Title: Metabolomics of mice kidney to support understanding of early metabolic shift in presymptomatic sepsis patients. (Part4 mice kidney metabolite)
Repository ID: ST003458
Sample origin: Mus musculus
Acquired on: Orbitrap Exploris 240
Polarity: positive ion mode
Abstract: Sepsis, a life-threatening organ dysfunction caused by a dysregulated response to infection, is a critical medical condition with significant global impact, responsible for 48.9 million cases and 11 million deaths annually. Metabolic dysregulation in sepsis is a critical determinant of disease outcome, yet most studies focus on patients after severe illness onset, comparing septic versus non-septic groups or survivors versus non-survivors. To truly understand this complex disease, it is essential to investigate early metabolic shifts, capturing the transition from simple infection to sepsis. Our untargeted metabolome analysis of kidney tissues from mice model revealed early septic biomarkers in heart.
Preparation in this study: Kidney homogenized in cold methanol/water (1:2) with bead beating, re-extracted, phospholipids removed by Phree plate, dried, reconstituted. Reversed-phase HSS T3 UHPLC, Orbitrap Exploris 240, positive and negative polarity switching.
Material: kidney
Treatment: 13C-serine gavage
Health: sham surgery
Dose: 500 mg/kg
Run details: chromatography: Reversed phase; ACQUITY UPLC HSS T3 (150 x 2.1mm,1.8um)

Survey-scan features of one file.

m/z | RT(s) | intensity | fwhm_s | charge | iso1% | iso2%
708.087 | 461 | 9.3e5 | 3 | 3 | 103 | -
384.296 | 461 | 7.9e5 | 5 | - | - | -
163.075 | 461 | 7.6e5 | 3 | - | - | -
367.269 | 461 | 7.2e5 | 4 | - | - | -
239.149 | 462 | 2.7e5 | 9 | - | - | -
257.211 | 462 | 2.1e5 | 3 | - | - | -
259.238 | 462 | 1.6e6 | 3 | - | - | -
245.175 | 462 | 2.8e5 | 4 | - | - | -
217.122 | 463 | 1.7e6 | 3 | - | - | -
682.291 | 463 | 3.1e5 | 5 | - | - | -
299.062 | 464 | 1.3e6 | 3 | - | - | -
339.054 | 464 | 8.5e5 | 4 | - | - | -
233.117 | 464 | 3.2e5 | 3 | - | - | -
205.086 | 464 | 2.6e5 | 7 | - | - | -
378.213 | 464 | 1.1e6 | 3 | - | - | -
495.224 | 464 | 1.1e6 | 3 | - | - | -
891.656 | 465 | 1.6e6 | 3 | - | - | -
891.559 | 465 | 1.5e6 | 3 | - | - | -
298.178 | 465 | 1.5e6 | 3 | - | - | -
810.417 | 465 | 1.3e6 | 3 | - | - | -
891.258 | 465 | 9.6e5 | 3 | 2 | 131 | -
810.963 | 465 | 7.4e5 | 5 | - | - | -
95.085 | 465 | 6.5e5 | 7 | - | - | -
113.060 | 465 | 6.0e5 | 5 | - | - | -
246.222 | 465 | 4.6e5 | 3 | - | - | -
199.181 | 465 | 4.2e5 | 6 | - | - | -
164.984 | 465 | 2.9e5 | 95 | - | - | -
202.078 | 466 | 1.7e6 | 44 | - | - | -
891.457 | 466 | 1.5e6 | 3 | - | - | -
149.023 | 466 | 1.5e6 | 4 | - | - | -
891.356 | 466 | 1.5e6 | 3 | - | - | -
810.872 | 466 | 1.2e6 | 3 | - | - | -
177.055 | 466 | 1.2e6 | 3 | - | - | -
243.195 | 466 | 1.2e6 | 4 | - | - | -
242.212 | 466 | 8.8e5 | 3 | - | - | -
810.326 | 466 | 8.3e5 | 3 | - | - | -
227.212 | 466 | 7.1e5 | 3 | - | - | -
249.149 | 466 | 7.0e5 | 7 | - | - | -
891.857 | 466 | 6.7e5 | 3 | - | - | -
869.950 | 466 | 5.3e5 | 5 | - | - | -
235.133 | 466 | 4.1e5 | 7 | - | - | -
109.101 | 466 | 1.7e6 | 4 | - | - | -
811.057 | 466 | 3.7e5 | 4 | - | - | -
241.177 | 467 | 8.9e5 | 3 | - | - | -
127.112 | 467 | 4.9e5 | 3 | - | - | -
255.158 | 467 | 4.3e5 | 7 | - | - | -
617.357 | 467 | 3.4e5 | 3 | - | - | -
217.143 | 468 | 3.2e5 | 4 | - | - | -
346.222 | 468 | 7.9e5 | 3 | - | - | -
191.164 | 468 | 5.4e5 | 3 | - | - | -
175.112 | 469 | 8.1e5 | 3 | - | - | -
225.043 | 470 | 9.3e5 | 3 | - | - | -
264.055 | 470 | 7.8e5 | 3 | - | - | -
237.079 | 470 | 7.0e5 | 3 | - | - | -
265.053 | 470 | 6.6e5 | 3 | - | - | -
236.907 | 470 | 3.3e5 | 76 | - | - | -
219.138 | 470 | 3.2e5 | 5 | - | - | -
183.138 | 470 | 2.7e5 | 11 | - | - | -
170.154 | 470 | 7.1e5 | 3 | - | - | -
237.157 | 470 | 6.6e5 | 3 | - | - | -
241.141 | 470 | 5.1e5 | 3 | - | - | -
240.196 | 470 | 4.8e5 | 4 | - | - | -
215.164 | 470 | 4.1e5 | 5 | - | - | -
201.148 | 470 | 3.2e5 | 3 | - | - | -
265.104 | 471 | 1.0e6 | 3 | - | - | -
308.171 | 471 | 5.9e5 | 3 | - | - | -
81.070 | 471 | 5.4e5 | 4 | - | - | -
237.147 | 471 | 4.3e5 | 7 | - | - | -
100.076 | 471 | 2.6e5 | 5 | - | - | -
185.154 | 471 | 2.5e5 | 5 | - | - | -
317.244 | 472 | 5.8e5 | 3 | - | - | -
102.091 | 472 | 3.3e5 | 3 | - | - | -
442.338 | 472 | 2.8e5 | 3 | - | - | -
226.952 | 472 | 2.6e5 | 59 | - | - | -
194.115 | 472 | 2.5e5 | 56 | - | - | -
365.303 | 472 | 2.0e5 | 9 | - | - | -
226.141 | 472 | 2.0e5 | 55 | - | - | -
268.238 | 472 | 1.8e5 | 3 | - | - | -
174.992 | 473 | 1.5e6 | 3 | - | - | -
534.255 | 473 | 1.1e6 | 3 | - | - | -
350.987 | 473 | 7.0e5 | 3 | - | - | -
348.990 | 473 | 7.0e5 | 3 | - | - | -
98.984 | 473 | 5.3e5 | 3 | - | - | -
176.989 | 473 | 5.2e5 | 3 | - | - | -
254.994 | 473 | 4.8e5 | 3 | - | - | -
382.837 | 473 | 2.5e5 | 60 | - | - | -
392.228 | 474 | 5.2e5 | 3 | - | - | -
244.206 | 474 | 3.5e5 | 3 | - | - | -
266.139 | 476 | 8.0e5 | 4 | - | - | -
202.180 | 476 | 7.0e5 | 3 | - | - | -
197.154 | 476 | 3.4e5 | 16 | - | - | -
242.211 | 476 | 4.0e5 | 3 | - | - | -
248.128 | 476 | 2.8e5 | 3 | - | - | -
521.657 | 476 | 2.0e5 | 7 | - | - | -
620.292 | 477 | 8.6e5 | 3 | - | - | -
396.275 | 478 | 3.5e5 | 3 | - | - | -
225.149 | 478 | 1.5e6 | 3 | - | - | -
139.148 | 478 | 1.4e6 | 3 | - | - | -
81.070 | 478 | 1.3e6 | 3 | - | - | -
177.127 | 478 | 9.6e5 | 3 | - | - | -
179.107 | 478 | 7.0e5 | 3 | - | - | -
97.101 | 478 | 4.7e5 | 3 | - | - | -
217.143 | 478 | 2.6e5 | 7 | - | - | -
163.075 | 478 | 2.2e5 | 3 | - | - | -
309.204 | 479 | 6.6e5 | 5 | - | - | -
135.080 | 479 | 6.3e5 | 3 | - | - | -
187.148 | 479 | 3.1e5 | 3 | - | - | -
205.159 | 479 | 2.9e5 | 6 | - | - | -
427.317 | 480 | 2.8e5 | 4 | - | - | -
87.077 | 480 | 2.2e5 | 17 | - | - | -
213.185 | 480 | 2.0e5 | 22 | - | - | -
240.196 | 480 | 1.8e5 | 3 | - | - | -
209.154 | 480 | 1.1e6 | 3 | - | - | -
340.348 | 480 | 3.0e5 | 17 | - | - | -
223.169 | 480 | 2.8e5 | 14 | - | - | -
213.148 | 480 | 2.6e5 | 16 | - | - | -
371.241 | 481 | 1.4e6 | 71 | - | - | -
225.196 | 481 | 1.2e6 | 3 | - | - | -
228.269 | 481 | 7.3e5 | 3 | - | - | -
90.977 | 481 | 4.4e5 | 76 | - | - | -
285.206 | 481 | 3.2e5 | 4 | - | - | -
307.188 | 481 | 2.8e5 | 3 | - | - | -
339.214 | 481 | 2.3e5 | 3 | - | - | -
267.195 | 481 | 2.2e5 | 18 | - | - | -
376.298 | 482 | 7.0e5 | 20 | - | - | -
295.190 | 482 | 4.7e5 | 3 | - | - | -
446.238 | 482 | 3.3e5 | 3 | - | - | -
297.242 | 482 | 2.7e5 | 3 | - | - | -
279.232 | 482 | 2.1e5 | 9 | - | - | -
500.380 | 482 | 2.0e5 | 4 | - | - | -
198.185 | 482 | 5.6e5 | 3 | - | - | -
299.062 | 482 | 3.2e5 | 7 | - | - | -
369.384 | 483 | 3.1e5 | 19 | - | - | -
288.290 | 484 | 1.1e6 | 6 | - | - | -
227.201 | 484 | 7.5e5 | 3 | - | - | -
304.894 | 484 | 4.9e5 | 79 | - | - | -
700.729 | 484 | 3.2e5 | 3 | - | - | -
384.275 | 484 | 3.1e5 | 5 | - | - | -
258.206 | 484 | 2.3e5 | 3 | - | - | -
302.269 | 484 | 1.5e6 | 3 | - | - | -
119.085 | 484 | 9.3e5 | 3 | - | - | -
437.194 | 484 | 8.3e5 | 3 | - | - | -
619.528 | 484 | 4.6e5 | 60 | - | - | -
319.175 | 484 | 3.9e5 | 3 | - | - | -
460.270 | 484 | 3.5e5 | 3 | - | - | -
184.170 | 484 | 3.4e5 | 3 | - | - | -
701.064 | 484 | 1.8e5 | 4 | - | - | -
249.206 | 485 | 1.5e6 | 4 | 1 | 14 | -
446.254 | 485 | 7.5e5 | 3 | - | - | -
173.154 | 485 | 3.1e5 | 5 | - | - | -
251.173 | 485 | 2.4e5 | 3 | - | - | -
245.100 | 485 | 2.3e5 | 57 | - | - | -
115.112 | 485 | 2.3e5 | 3 | - | - | -
381.298 | 486 | 1.2e6 | 13 | 1 | 24 | -
219.138 | 486 | 8.1e5 | 4 | - | - | -
616.177 | 486 | 6.0e5 | 3 | - | - | -
254.212 | 486 | 4.0e5 | 3 | - | - | -
620.363 | 486 | 3.4e5 | 3 | - | - | -
271.188 | 486 | 2.7e5 | 5 | - | - | -
230.248 | 486 | 7.4e5 | 3 | - | - | -
359.316 | 487 | 4.4e5 | 13 | - | - | -
214.253 | 487 | 4.4e5 | 3 | - | - | -
217.122 | 487 | 3.7e5 | 3 | - | - | -
283.188 | 487 | 3.6e5 | 3 | - | - | -
341.305 | 487 | 2.7e5 | 12 | - | - | -
620.531 | 487 | 2.0e5 | 57 | - | - | -
331.217 | 488 | 3.3e5 | 4 | - | - | -
193.159 | 488 | 2.3e5 | 7 | - | - | -
225.128 | 488 | 2.2e5 | 3 | - | - | -
209.154 | 488 | 1.5e6 | 4 | 1 | 15 | -
189.112 | 488 | 7.5e5 | 3 | - | - | -
129.055 | 488 | 6.9e5 | 3 | - | - | -
706.329 | 488 | 6.2e5 | 3 | - | - | -
430.347 | 488 | 5.8e5 | 3 | - | - | -
253.180 | 488 | 4.5e5 | 5 | - | - | -
200.237 | 488 | 3.9e5 | 3 | - | - | -
143.070 | 488 | 3.8e5 | 3 | - | - | -
111.044 | 488 | 3.1e5 | 3 | - | - | -
377.301 | 488 | 2.9e5 | 14 | - | - | -
219.174 | 488 | 2.8e5 | 7 | - | - | -
310.235 | 489 | 9.7e5 | 4 | - | - | -
249.146 | 489 | 9.1e5 | 3 | - | - | -
177.127 | 489 | 4.3e5 | 4 | - | - | -
135.117 | 489 | 4.1e5 | 4 | - | - | -
253.141 | 489 | 3.1e5 | 4 | - | - | -
153.127 | 489 | 3.1e5 | 4 | - | - | -
149.132 | 489 | 2.7e5 | 4 | - | - | -
149.060 | 489 | 2.2e5 | 3 | - | - | -
244.191 | 489 | 1.9e5 | 5 | - | - | -
135.080 | 489 | 1.2e6 | 3 | - | - | -
221.117 | 489 | 1.2e6 | 3 | 1 | 13 | -
278.209 | 489 | 1.2e6 | 4 | 1 | 16 | -
290.269 | 489 | 1.1e6 | 3 | - | - | -
277.180 | 489 | 9.0e5 | 3 | - | - | -
149.096 | 489 | 7.1e5 | 3 | - | - | -
201.127 | 489 | 4.6e5 | 3 | - | - | -
294.206 | 489 | 3.3e5 | 3 | - | - | -
239.201 | 489 | 2.2e5 | 5 | - | - | -
387.193 | 490 | 4.0e5 | 3 | - | - | -
182.009 | 490 | 2.4e5 | 3 | - | - | -
